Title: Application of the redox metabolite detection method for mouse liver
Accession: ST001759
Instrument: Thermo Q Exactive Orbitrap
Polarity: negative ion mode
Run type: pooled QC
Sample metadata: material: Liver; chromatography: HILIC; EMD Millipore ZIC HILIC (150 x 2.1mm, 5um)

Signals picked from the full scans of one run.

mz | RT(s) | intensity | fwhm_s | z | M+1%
454.317 | 206 | 3.0e4 | 12 | - | -
430.928 | 207 | 1.1e5 | 15 | - | -
382.948 | 207 | 1.9e5 | 16 | 1 | 13
136.004 | 207 | 1.8e5 | 19 | - | -
268.046 | 207 | 1.1e5 | 10 | 1 | 17
229.954 | 207 | 9.1e4 | 15 | - | -
520.963 | 207 | 7.0e4 | 6 | - | -
88.004 | 207 | 7.0e4 | 43 | - | -
153.007 | 207 | 6.3e4 | 10 | - | -
220.147 | 207 | 5.9e4 | 7 | - | -
113.036 | 207 | 5.8e4 | 7 | - | -
149.994 | 207 | 5.2e4 | 7 | - | -
124.987 | 207 | 5.0e4 | 9 | - | -
139.963 | 207 | 4.5e4 | 10 | - | -
291.949 | 207 | 2.8e4 | 8 | - | -
87.045 | 209 | 4.0e5 | 15 | - | -
142.963 | 209 | 2.0e5 | 16 | - | -
291.957 | 209 | 1.8e5 | 13 | - | -
230.947 | 209 | 1.6e5 | 15 | - | -
844.897 | 209 | 1.5e5 | 7 | - | -
456.940 | 209 | 1.2e5 | 3 | - | -
185.960 | 209 | 1.1e5 | 12 | - | -
261.959 | 209 | 8.8e4 | 12 | - | -
127.972 | 209 | 8.8e4 | 7 | - | -
128.964 | 209 | 8.1e4 | 16 | - | -
395.177 | 209 | 5.5e4 | 3 | - | -
363.573 | 209 | 5.1e4 | 4 | - | -
302.967 | 209 | 4.2e4 | 7 | - | -
268.236 | 209 | 4.2e4 | 4 | - | -
822.913 | 210 | 3.3e5 | 10 | - | -
257.970 | 210 | 2.7e5 | 4 | - | -
142.051 | 210 | 9.8e4 | 10 | - | -
417.951 | 210 | 6.9e4 | 14 | - | -
283.256 | 210 | 5.0e4 | 6 | - | -
532.945 | 210 | 4.4e4 | 4 | - | -
229.058 | 212 | 6.0e4 | 4 | - | -
531.943 | 213 | 2.7e5 | 17 | - | -
137.036 | 213 | 1.8e5 | 15 | - | -
618.957 | 213 | 1.1e5 | 4 | - | -
689.154 | 213 | 9.2e4 | 7 | - | -
